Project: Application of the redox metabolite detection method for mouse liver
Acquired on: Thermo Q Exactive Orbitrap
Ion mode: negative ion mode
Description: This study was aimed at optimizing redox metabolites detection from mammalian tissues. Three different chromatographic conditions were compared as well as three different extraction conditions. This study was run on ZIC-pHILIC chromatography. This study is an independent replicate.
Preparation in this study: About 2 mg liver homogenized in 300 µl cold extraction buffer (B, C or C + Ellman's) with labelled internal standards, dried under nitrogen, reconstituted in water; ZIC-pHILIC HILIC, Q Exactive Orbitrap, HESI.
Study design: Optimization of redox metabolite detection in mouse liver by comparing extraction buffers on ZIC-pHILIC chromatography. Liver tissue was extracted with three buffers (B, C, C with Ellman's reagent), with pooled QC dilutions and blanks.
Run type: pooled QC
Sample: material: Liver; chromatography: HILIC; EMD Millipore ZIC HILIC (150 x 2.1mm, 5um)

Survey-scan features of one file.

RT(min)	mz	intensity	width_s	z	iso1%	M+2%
9.14	249.022	1.8e6	15	1	4	10
9.14	114.020	7.1e5	19	-	-	-
9.14	499.052	4.7e5	14	-	-	-
9.14	175.010	4.6e5	6	-	-	-
9.17	229.977	5.5e5	19	-	-	-
9.17	125.007	5.5e5	18	-	-	-
9.19	175.033	2.0e6	9	-	-	-
9.19	406.009	9.9e5	15	-	-	-
9.19	175.037	8.1e5	25	-	-	-
9.19	182.009	4.1e5	19	-	-	-
9.22	271.004	7.2e5	27	1	8	10
9.22	124.012	4.7e5	9	-	-	-
9.27	145.062	1.0e7	16	1	5	-
9.27	787.121	4.6e5	12	1	30	12
9.29	127.051	8.3e5	16	1	5	-
9.29	663.107	6.1e5	13	1	25	-
9.32	394.966	1.3e7	3	1	15	8
9.32	286.060	1.7e6	3	1	6	-
9.32	135.971	8.7e5	15	-	-	-
9.32	306.985	8.6e5	3	1	15	4
9.32	371.084	8.4e5	6	1	16	-
9.32	340.125	6.3e5	2	-	-	-
9.32	257.981	5.9e5	3	1	14	18
9.32	570.998	4.2e5	3	-	-	-
9.34	662.104	2.3e6	12	-	-	-
9.34	540.054	1.6e6	13	1	20	-
9.34	331.072	1.3e7	71	-	-	-
9.34	188.056	3.7e6	13	1	8	-
9.34	456.087	1.6e6	28	-	-	-
9.34	333.068	5.8e5	42	-	-	-
9.37	272.089	1.4e6	70	1	12	-
9.37	89.024	9.6e5	21	-	-	-
9.37	286.060	9.3e5	3	-	-	-
9.37	135.971	6.4e5	15	-	-	-
9.39	94.981	2.9e6	66	-	-	-
9.44	394.966	6.3e6	5	1	15	9
9.44	332.076	1.6e6	54	-	-	-
9.47	143.108	7.8e5	20	-	-	-
9.51	353.054	6.6e5	20	1	12	-
9.54	91.022	1.0e6	5	-	-	-
9.54	110.985	8.7e5	6	-	-	-
9.59	394.966	4.8e6	11	1	16	-
9.59	129.019	6.3e5	6	-	-	-
9.64	110.985	1.3e6	6	-	-	-
9.67	78.959	5.0e5	14	-	-	-
9.69	146.046	7.8e6	14	1	5	1
9.69	128.035	1.2e6	17	1	6	-
9.69	102.056	5.7e5	9	1	6	-
9.72	91.022	9.3e5	6	-	-	-
9.74	545.065	5.9e5	10	1	25	-
9.74	89.025	7.7e5	6	-	-	-
9.77	214.049	1.4e6	15	-	-	-
9.77	525.037	4.1e5	15	1	22	12
9.79	143.108	8.2e5	7	-	-	-
9.84	558.066	2.3e6	12	1	17	-
9.84	503.055	1.8e7	13	1	20	7
9.84	304.061	1.1e7	12	1	11	4
9.84	153.997	1.0e7	15	1	7	5
9.84	132.030	1.4e6	15	1	5	-
9.84	182.059	9.7e5	13	1	6	-
9.84	339.076	8.8e5	12	1	15	3
9.84	347.039	6.7e5	9	1	10	-
9.87	481.040	1.3e6	13	2	36	-
9.87	381.543	1.2e6	12	2	29	-
9.87	244.059	6.8e5	12	1	7	-
9.87	78.959	5.4e5	7	-	-	-
9.89	675.073	9.2e5	9	1	29	10
9.92	96.970	1.1e6	7	-	-	-
9.92	134.047	4.2e5	24	1	7	-
9.94	171.007	3.4e7	13	1	3	1
9.94	343.021	6.9e6	10	1	6	3
9.94	143.108	7.4e5	16	-	-	-
9.97	363.034	2.7e6	15	1	12	-
9.97	229.012	2.0e6	13	1	6	2
9.97	381.045	8.5e5	14	-	-	-
9.97	192.988	5.4e5	16	-	-	-
9.99	401.026	4.1e5	10	-	-	-
10.03	426.023	3.3e6	13	1	11	-
10.03	495.043	9.0e5	10	1	14	4
10.06	117.019	6.6e6	14	1	5	1
10.10	323.029	6.1e6	12	1	9	2
10.10	394.966	5.2e6	6	1	15	8
10.10	409.044	8.4e5	16	1	13	3
10.10	135.971	6.4e5	39	-	-	-
10.10	391.033	5.1e5	16	-	-	-
10.10	99.009	4.8e5	21	-	-	-
10.10	427.054	4.5e5	12	1	17	-
10.12	515.056	4.5e5	12	1	18	5
10.14	147.030	4.5e6	25	1	6	1
10.14	129.019	2.9e6	25	1	6	-
10.14	209.030	1.1e6	24	-	-	-
10.17	191.020	5.3e6	31	1	7	1
10.17	606.075	3.7e6	14	1	20	-
10.17	87.009	1.2e6	23	1	3	-
10.17	302.534	1.1e6	13	1	6	-
10.17	91.022	9.8e5	20	-	-	-
10.17	143.108	7.5e5	18	-	-	-
10.17	89.024	7.3e5	22	-	-	-
10.17	487.100	5.2e5	11	1	15	4
10.17	401.058	4.8e5	12	1	13	-
